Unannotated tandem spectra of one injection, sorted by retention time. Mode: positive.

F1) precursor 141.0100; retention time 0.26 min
56.9427 = 5 / 58.9538 = 38 / 72.9374 = 11 / 90.9478 = 8 / 99.9798 = 9 / 100.0244 = 17 / 113.9638 = 31 / 116.9653 = 10 / 117.9905 = 100 / 118.0349 = 7 / 118.9912 = 7 / 131.9743 = 16 / 136.0011 = 85 / 137.0021 = 8

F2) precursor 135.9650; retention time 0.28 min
74.9312 = 8 / 76.9282 = 100 / 79.0213 = 6 / 107.0856 = 25 / 135.9646 = 5

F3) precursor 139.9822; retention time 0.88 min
56.9653 = 22 / 80.9453 = 11 / 116.9660 = 100 / 117.9904 = 8 / 136.0015 = 8 / 139.9821 = 44

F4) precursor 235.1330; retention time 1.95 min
57.0704 = 100 / 70.0065 = 6 / 80.9483 = 29 / 82.9453 = 9 / 88.0223 = 8 / 179.0703 = 66 / 179.1071 = 44 / 217.1227 = 14 / 235.1348 = 88

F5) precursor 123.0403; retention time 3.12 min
56.9653 = 36 / 70.0129 = 16 / 79.0181 = 100 / 88.0232 = 48 / 100.0244 = 13 / 118.0350 = 5

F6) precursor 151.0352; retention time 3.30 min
78.9989 = 7 / 82.0138 = 6 / 86.9929 = 8 / 87.0041 = 45 / 88.0043 = 100 / 96.0092 = 4 / 97.0096 = 61 / 100.0243 = 38 / 105.0033 = 19 / 110.0086 = 8 / 111.0203 = 18 / 113.9637 = 12 / 115.9641 = 19 / 118.0350 = 13 / 128.0193 = 69 / 129.0205 = 5 / 131.9741 = 7 / 133.9748 = 12 / 138.9800 = 9 / 146.0299 = 13

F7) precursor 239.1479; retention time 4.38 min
50.9108 = 5 / 59.0236 = 5 / 74.9312 = 12 / 89.0597 = 43 / 97.0327 = 5 / 115.9576 = 8 / 133.0861 = 7 / 133.9681 = 29 / 151.9789 = 12 / 168.1500 = 7 / 189.1624 = 7 / 239.1468 = 100

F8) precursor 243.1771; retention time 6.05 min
57.0705 = 12 / 71.0860 = 10 / 80.9485 = 6 / 81.0703 = 9 / 95.0856 = 15 / 109.1016 = 11 / 123.1173 = 8 / 184.8894 = 7 / 190.8095 = 6 / 243.1789 = 100

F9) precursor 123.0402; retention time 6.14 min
56.9653 = 35 / 70.0128 = 17 / 79.0180 = 100 / 88.0232 = 46 / 100.0243 = 12

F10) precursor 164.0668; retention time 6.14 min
82.0139 = 15 / 100.0244 = 100 / 101.0252 = 8 / 107.0604 = 4 / 113.9638 = 9 / 118.0349 = 37 / 123.0403 = 6 / 131.9743 = 5 / 148.0869 = 6

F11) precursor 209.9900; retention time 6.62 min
56.9652 = 6 / 74.9312 = 31 / 80.9481 = 7 / 82.9451 = 5 / 84.9598 = 96 / 85.9633 = 10 / 87.0442 = 12 / 102.9703 = 10 / 115.9575 = 53 / 125.9856 = 11 / 126.9896 = 7 / 132.9840 = 10 / 133.9681 = 100 / 143.9971 = 34 / 145.9451 = 13 / 150.0663 = 40 / 151.0397 = 12 / 151.9385 = 7 / 151.9787 = 52 / 168.0773 = 45 / 186.9059 = 51 / 192.1022 = 8

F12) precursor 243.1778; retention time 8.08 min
69.0703 = 10 / 81.0704 = 7 / 95.0858 = 11 / 97.1015 = 5 / 109.1018 = 10 / 123.1171 = 7 / 166.0460 = 4 / 203.1463 = 6 / 234.0883 = 6 / 243.1782 = 100

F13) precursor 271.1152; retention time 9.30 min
63.9640 = 7 / 69.0382 = 6 / 80.9479 = 50 / 82.9451 = 38 / 109.9908 = 8 / 124.0867 = 8 / 142.9126 = 7 / 207.1339 = 8 / 229.1611 = 13 / 230.1414 = 12 / 271.1145 = 100

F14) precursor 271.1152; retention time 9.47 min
60.9483 = 2 / 71.0859 = 4 / 79.9266 = 3 / 80.9480 = 5 / 82.9452 = 4 / 109.1007 = 3 / 158.1551 = 4 / 188.9091 = 3 / 225.1104 = 7 / 230.1417 = 5 / 246.9374 = 3 / 271.1154 = 100

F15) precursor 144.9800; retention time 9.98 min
59.0609 = 5 / 62.9295 = 17 / 81.0145 = 8 / 84.9599 = 5 / 85.0398 = 12 / 90.0197 = 6 / 103.9557 = 9 / 116.9720 = 4 / 121.9663 = 100 / 144.9824 = 5

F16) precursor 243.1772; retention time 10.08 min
57.0706 = 11 / 82.9451 = 5 / 95.0857 = 13 / 120.8787 = 7 / 123.1166 = 10 / 125.9511 = 6 / 164.9489 = 5 / 164.9665 = 5 / 184.8886 = 10 / 220.9060 = 13 / 237.7463 = 5 / 243.1781 = 100

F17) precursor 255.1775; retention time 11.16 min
74.9312 = 4 / 84.9597 = 36 / 109.1013 = 8 / 176.9377 = 4 / 213.9219 = 10 / 214.8667 = 6 / 232.8785 = 43 / 232.9285 = 9 / 250.8894 = 25 / 255.1784 = 100

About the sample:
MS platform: Q Exactive
Sample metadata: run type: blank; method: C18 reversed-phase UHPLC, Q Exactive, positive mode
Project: EMP 500 Metabolomics
Accession: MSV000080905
